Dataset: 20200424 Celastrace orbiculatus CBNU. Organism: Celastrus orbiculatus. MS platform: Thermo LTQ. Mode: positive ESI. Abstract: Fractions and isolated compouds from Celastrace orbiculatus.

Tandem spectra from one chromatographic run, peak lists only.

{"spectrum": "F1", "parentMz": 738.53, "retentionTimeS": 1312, "mz": [316.94, 450.29, 569.33, 615.90, 616.58, 639.90, 671.42, 697.76, 713.51, 714.39, 720.99, 723.01, 729.56, 730.21, 731.68], "y": [2.7, 4.0, 2.9, 20.2, 3.8, 3.2, 5.2, 12.7, 6.7, 10.1, 48.0, 36.5, 100.0, 63.1, 2.8]}

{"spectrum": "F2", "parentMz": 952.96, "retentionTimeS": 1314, "mz": [307.63, 331.42, 365.39, 387.57, 389.25, 413.64, 431.22, 449.35, 463.47, 481.26, 487.30, 497.39, 515.46, 531.32, 621.63, 629.66, 639.64, 645.59, 657.60, 671.58, 689.56, 711.55, 715.43, 867.77, 885.64, 899.82, 903.92, 917.65, 934.88], "y": [1.2, 3.3, 1.8, 1.0, 1.1, 3.5, 4.0, 16.1, 1.3, 2.9, 3.0, 1.0, 3.1, 2.2, 2.0, 1.4, 13.4, 1.6, 28.6, 5.7, 1.3, 1.0, 1.6, 35.3, 100.0, 3.0, 2.0, 2.4, 2.1]}

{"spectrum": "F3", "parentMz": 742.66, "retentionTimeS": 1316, "mz": [225.10, 279.35, 289.14, 312.93, 431.57, 443.46, 447.34, 449.41, 450.33, 457.47, 461.42, 473.72, 483.58, 531.50, 595.44, 620.60, 621.40, 639.57, 643.55, 657.59, 658.45, 675.50, 676.26, 676.92, 693.40, 724.43], "y": [1.1, 1.4, 2.8, 1.0, 1.5, 2.3, 1.3, 25.7, 1.2, 2.6, 12.2, 1.2, 1.9, 4.0, 2.2, 1.2, 3.5, 24.1, 9.8, 100.0, 2.8, 65.2, 7.5, 1.5, 1.3, 2.0]}

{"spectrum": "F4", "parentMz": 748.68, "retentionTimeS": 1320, "mz": [501.63, 675.22, 679.51, 686.75, 698.49, 699.62, 704.78, 705.47, 716.47, 730.62, 731.59], "y": [1.5, 1.7, 1.1, 1.1, 3.8, 4.8, 14.0, 1.5, 1.8, 100.0, 28.7]}

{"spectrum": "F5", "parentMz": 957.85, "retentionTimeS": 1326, "mz": [597.63, 680.58, 685.83, 686.64, 697.86, 711.76, 712.64, 715.86, 729.60, 730.78, 907.96, 908.80, 913.86, 925.62, 926.89, 939.86, 940.91, 942.28], "y": [1.1, 1.8, 1.1, 2.8, 1.9, 1.8, 1.7, 1.4, 19.9, 7.4, 2.9, 2.7, 1.1, 8.2, 7.7, 100.0, 56.6, 1.6]}

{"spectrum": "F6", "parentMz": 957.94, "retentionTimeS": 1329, "mz": [685.62, 711.67, 712.65, 715.66, 729.54, 730.67, 771.77, 907.75, 908.84, 925.69, 926.57, 939.81, 940.87], "y": [1.2, 2.2, 2.4, 1.3, 18.2, 1.7, 1.9, 3.8, 2.8, 4.5, 5.6, 100.0, 54.0]}

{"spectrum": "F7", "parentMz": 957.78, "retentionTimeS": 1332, "mz": [679.49, 711.78, 712.75, 729.66, 730.81, 747.77, 907.87, 925.89, 926.92, 939.77, 940.84], "y": [1.4, 5.9, 1.7, 16.5, 3.4, 1.6, 3.5, 9.3, 4.0, 100.0, 48.8]}

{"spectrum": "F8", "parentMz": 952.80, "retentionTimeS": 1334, "mz": [343.21, 364.89, 431.43, 443.41, 449.45, 481.45, 531.41, 559.58, 617.47, 621.79, 639.53, 657.51, 659.50, 671.62, 689.67, 692.79, 694.52, 711.46, 715.64, 733.99, 743.91, 866.99, 867.70, 885.67, 899.68, 922.08], "y": [1.8, 1.0, 5.1, 4.2, 19.2, 1.1, 1.1, 1.7, 3.9, 3.9, 15.0, 51.4, 2.3, 12.0, 1.6, 1.0, 1.6, 1.5, 1.8, 1.6, 1.4, 2.2, 48.5, 100.0, 3.8, 1.7]}

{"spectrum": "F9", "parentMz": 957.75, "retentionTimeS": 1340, "mz": [711.69, 712.65, 729.68, 730.62, 747.47, 907.87, 925.78, 926.86, 939.85, 940.94], "y": [6.8, 4.2, 13.8, 5.2, 1.0, 5.3, 8.6, 4.5, 100.0, 34.8]}

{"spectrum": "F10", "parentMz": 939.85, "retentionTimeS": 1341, "mz": [357.14, 545.62, 597.42, 601.16, 603.54, 629.54, 630.63, 667.84, 679.70, 680.78, 693.62, 697.59, 711.59, 712.69, 729.60, 730.55, 895.99, 907.79, 908.86, 911.93, 923.16, 940.04], "y": [1.5, 1.4, 1.7, 1.1, 6.3, 44.3, 10.6, 1.5, 4.9, 3.5, 6.2, 1.6, 100.0, 24.5, 35.4, 5.4, 2.0, 12.6, 4.8, 1.0, 1.3, 1.3]}

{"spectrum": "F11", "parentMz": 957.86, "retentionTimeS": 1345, "mz": [629.96, 685.71, 697.50, 711.79, 712.72, 729.66, 730.68, 907.66, 908.94, 925.83, 926.82, 939.80, 940.91, 957.82], "y": [1.3, 1.5, 1.1, 7.0, 3.4, 17.0, 7.3, 3.4, 1.6, 10.0, 5.6, 100.0, 51.0, 1.2]}

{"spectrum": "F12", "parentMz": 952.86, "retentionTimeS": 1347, "mz": [331.31, 353.34, 364.92, 371.79, 431.22, 449.34, 455.09, 515.33, 531.18, 533.61, 537.43, 559.53, 603.58, 617.32, 621.65, 639.66, 653.79, 657.46, 659.77, 671.55, 689.53, 711.68, 782.43, 831.85, 849.71, 853.69, 867.68, 885.62, 899.60, 916.87, 917.63, 936.24], "y": [3.3, 1.5, 1.9, 1.5, 4.1, 17.3, 1.4, 1.6, 1.6, 2.5, 1.2, 2.2, 2.4, 4.2, 5.0, 16.4, 1.0, 42.2, 1.5, 4.7, 7.5, 1.4, 1.5, 1.4, 4.2, 1.3, 60.1, 100.0, 2.7, 1.5, 4.3, 2.5]}

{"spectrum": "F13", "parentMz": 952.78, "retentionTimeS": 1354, "mz": [293.34, 319.10, 389.24, 391.36, 405.13, 429.72, 449.41, 463.38, 481.32, 513.61, 515.09, 531.15, 585.55, 617.54, 621.55, 629.72, 639.61, 643.71, 645.57, 657.45, 659.49, 671.46, 711.73, 715.47, 850.03, 867.21, 867.82, 885.70, 899.53, 917.44, 934.86], "y": [1.4, 1.2, 1.6, 1.1, 3.1, 1.5, 22.3, 2.5, 1.0, 1.2, 2.1, 1.2, 1.7, 2.8, 10.0, 2.0, 8.7, 1.5, 1.5, 19.5, 1.8, 4.4, 1.5, 4.4, 2.6, 3.5, 44.0, 100.0, 6.6, 5.6, 2.4]}

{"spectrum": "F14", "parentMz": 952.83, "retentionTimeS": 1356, "mz": [395.44, 431.57, 449.47, 451.16, 459.45, 481.53, 559.71, 621.68, 639.31, 639.95, 657.54, 671.08, 671.71, 715.21, 849.37, 867.80, 885.70, 899.65, 916.62, 917.60, 952.81], "y": [2.1, 7.4, 14.6, 1.7, 1.2, 2.1, 2.8, 1.7, 20.5, 1.5, 26.5, 1.5, 6.3, 1.4, 2.6, 61.6, 100.0, 3.0, 1.9, 1.7, 1.6]}

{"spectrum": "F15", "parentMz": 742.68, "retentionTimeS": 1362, "mz": [285.34, 309.62, 349.16, 369.51, 387.28, 415.21, 429.74, 443.00, 449.36, 458.67, 461.44, 479.32, 480.58, 497.48, 507.31, 595.27, 639.59, 643.64, 649.77, 657.60, 658.60, 675.56, 689.64, 693.51, 698.89], "y": [1.2, 1.6, 5.1, 3.9, 1.3, 2.9, 2.1, 2.5, 17.8, 2.1, 15.3, 4.9, 1.3, 1.4, 1.7, 1.6, 22.3, 3.2, 2.1, 100.0, 2.7, 39.2, 4.1, 7.9, 3.2]}

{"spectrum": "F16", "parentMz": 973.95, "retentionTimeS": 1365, "mz": [679.30, 697.56, 718.75, 728.10, 729.56, 730.56, 733.42, 745.56, 746.84, 747.82, 763.79, 787.78, 929.89, 930.92, 938.95, 941.92, 942.94, 955.79, 956.76], "y": [3.6, 2.6, 8.0, 4.3, 14.9, 5.6, 2.8, 27.1, 12.4, 7.8, 13.7, 3.2, 31.7, 2.7, 5.0, 11.3, 5.9, 100.0, 62.4]}

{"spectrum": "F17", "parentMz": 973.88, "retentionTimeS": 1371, "mz": [729.64, 730.72, 731.53, 732.89, 745.61, 746.58, 747.57, 888.67, 924.06, 924.95, 941.75, 942.96, 955.90, 956.82], "y": [13.6, 2.6, 2.2, 2.9, 22.5, 14.9, 5.0, 2.8, 2.5, 4.6, 21.1, 9.2, 100.0, 29.5]}

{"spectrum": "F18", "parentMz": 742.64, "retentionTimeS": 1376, "mz": [343.26, 349.42, 389.23, 405.21, 407.56, 429.56, 431.24, 447.13, 449.50, 461.40, 481.35, 515.47, 531.28, 533.51, 561.83, 613.28, 621.39, 639.59, 643.56, 657.54, 658.84, 675.57, 693.69, 699.76, 721.70, 724.59], "y": [1.2, 3.3, 2.8, 1.8, 2.3, 5.2, 1.9, 3.5, 25.3, 28.2, 2.5, 1.3, 1.6, 1.8, 3.1, 2.6, 1.4, 23.1, 4.5, 100.0, 2.3, 85.7, 2.5, 4.9, 1.5, 1.5]}

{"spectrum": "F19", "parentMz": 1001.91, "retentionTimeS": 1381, "mz": [497.33, 533.51, 691.71, 697.64, 701.93, 713.68, 714.75, 727.44, 729.67, 730.64, 731.78, 745.66, 747.41, 748.53, 755.72, 756.70, 815.90, 848.19, 853.63, 925.94, 951.86, 952.87, 957.87, 958.71, 969.99, 971.00, 983.84, 984.78], "y": [1.1, 1.2, 1.2, 3.3, 2.4, 2.0, 3.2, 1.2, 15.4, 6.9, 1.3, 10.6, 11.1, 2.9, 7.2, 1.1, 2.5, 1.9, 1.4, 1.2, 18.9, 3.0, 11.0, 5.1, 15.4, 5.1, 100.0, 41.1]}

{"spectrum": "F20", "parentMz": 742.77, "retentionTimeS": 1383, "mz": [265.48, 349.46, 399.38, 405.20, 407.48, 418.59, 429.53, 430.25, 431.30, 433.58, 447.44, 449.42, 450.46, 461.43, 479.29, 513.17, 613.29, 614.05, 621.24, 621.98, 639.57, 643.64, 657.50, 658.66, 675.47, 676.48, 719.70, 721.04, 724.69], "y": [2.9, 3.5, 1.2, 1.8, 2.2, 2.9, 2.7, 1.3, 1.8, 1.0, 3.6, 32.2, 2.4, 18.6, 1.5, 2.6, 2.7, 1.3, 2.9, 2.5, 21.0, 2.3, 100.0, 17.1, 52.3, 6.8, 1.4, 1.6, 3.1]}

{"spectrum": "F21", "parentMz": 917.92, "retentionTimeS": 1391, "mz": [661.77, 729.65, 730.78, 747.62, 748.66, 761.81, 875.02, 881.74, 882.64, 885.67, 899.84, 900.84], "y": [1.0, 7.5, 1.9, 100.0, 17.6, 1.6, 1.0, 1.3, 1.3, 2.8, 44.1, 12.7]}

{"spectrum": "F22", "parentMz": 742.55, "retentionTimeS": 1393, "mz": [265.22, 293.34, 349.08, 373.32, 447.28, 449.33, 459.51, 461.48, 481.17, 487.75, 493.44, 514.50, 533.58, 577.88, 639.68, 643.52, 645.65, 657.53, 671.87, 675.62, 699.51, 724.51], "y": [5.5, 2.0, 2.1, 2.0, 2.4, 19.6, 3.0, 12.6, 3.8, 2.3, 1.5, 2.4, 2.2, 1.5, 7.0, 6.0, 1.4, 100.0, 2.2, 40.3, 2.9, 8.1]}

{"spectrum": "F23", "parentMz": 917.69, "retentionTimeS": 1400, "mz": [729.67, 747.71, 748.67, 867.57, 885.82, 899.72, 900.86], "y": [15.3, 100.0, 4.4, 1.1, 1.0, 46.7, 8.4]}

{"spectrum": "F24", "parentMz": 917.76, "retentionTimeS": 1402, "mz": [729.66, 747.60, 748.70, 899.66, 900.68], "y": [11.2, 100.0, 8.8, 39.5, 6.2]}

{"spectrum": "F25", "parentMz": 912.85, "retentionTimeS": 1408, "mz": [331.35, 349.15, 407.28, 411.42, 443.18, 449.40, 461.40, 497.56, 515.17, 534.39, 555.43, 595.06, 621.54, 625.88, 627.61, 631.46, 639.41, 657.46, 658.48, 669.79, 675.47, 676.77, 689.41, 742.74, 743.62, 747.64, 765.51, 773.57, 783.80, 792.22, 809.70, 827.47, 845.85, 894.74], "y": [1.8, 2.0, 1.3, 3.1, 2.6, 20.5, 5.2, 1.3, 1.5, 1.6, 2.4, 2.9, 12.7, 1.6, 4.8, 4.5, 20.9, 60.0, 4.5, 1.7, 37.6, 1.8, 3.4, 100.0, 1.6, 5.2, 4.2, 1.8, 4.3, 2.7, 26.3, 21.0, 11.9, 9.8]}

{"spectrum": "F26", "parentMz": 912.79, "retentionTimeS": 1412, "mz": [293.20, 387.23, 417.45, 431.40, 439.22, 449.54, 450.39, 461.54, 469.66, 473.31, 497.26, 511.89, 513.70, 531.05, 567.21, 613.80, 621.51, 639.55, 657.62, 675.48, 689.50, 742.65, 747.83, 760.94, 765.43, 783.74, 809.71, 827.61, 845.48, 894.63], "y": [2.4, 4.8, 1.9, 3.4, 4.4, 12.3, 2.8, 9.3, 1.7, 3.9, 2.0, 2.5, 4.6, 1.8, 1.9, 2.3, 8.9, 11.6, 69.7, 17.6, 2.2, 100.0, 2.7, 2.9, 6.2, 3.3, 9.6, 37.3, 3.3, 8.5]}

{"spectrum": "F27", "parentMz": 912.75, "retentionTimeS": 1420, "mz": [337.23, 377.26, 407.21, 413.54, 415.55, 431.25, 435.50, 443.36, 447.51, 449.52, 461.42, 479.52, 501.19, 515.31, 531.45, 555.47, 577.42, 583.28, 613.74, 621.65, 639.39, 657.52, 675.42, 723.64, 742.60, 748.02, 765.64, 773.94, 779.29, 783.43, 791.68, 809.73, 827.64, 845.26, 845.88, 894.76], "y": [1.7, 3.3, 1.7, 2.0, 2.6, 1.6, 2.2, 2.3, 2.5, 22.0, 10.7, 2.6, 1.6, 2.4, 3.5, 2.2, 1.5, 2.8, 2.2, 10.2, 13.0, 62.5, 51.2, 2.3, 100.0, 2.8, 9.0, 1.8, 1.9, 2.6, 6.2, 25.8, 26.8, 3.5, 11.5, 18.3]}

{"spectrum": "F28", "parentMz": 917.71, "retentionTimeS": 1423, "mz": [729.66, 730.66, 747.63, 748.72, 881.93, 899.73, 900.83], "y": [11.6, 1.7, 100.0, 5.4, 1.2, 42.6, 4.3]}

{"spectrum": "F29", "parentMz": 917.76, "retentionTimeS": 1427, "mz": [729.59, 730.68, 747.60, 748.62, 873.70, 899.70, 900.80], "y": [11.2, 1.8, 100.0, 7.3, 1.1, 43.3, 6.4]}

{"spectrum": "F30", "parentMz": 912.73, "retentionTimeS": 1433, "mz": [289.29, 361.35, 365.32, 405.24, 413.43, 415.69, 417.32, 431.27, 449.43, 461.36, 501.58, 515.52, 559.78, 561.62, 569.52, 591.47, 593.81, 603.58, 613.61, 621.69, 631.63, 639.56, 642.59, 657.61, 669.77, 675.59, 729.37, 742.58, 765.65, 773.67, 783.64, 791.81, 809.69, 827.69, 845.73, 894.79], "y": [1.7, 1.6, 1.7, 2.2, 2.6, 3.0, 1.8, 3.8, 23.5, 11.3, 2.1, 4.1, 1.9, 1.5, 3.4, 2.0, 1.9, 8.1, 3.2, 5.6, 3.9, 32.0, 1.5, 91.6, 1.9, 51.5, 1.4, 100.0, 3.7, 2.5, 11.0, 4.3, 34.9, 48.4, 5.5, 12.3]}
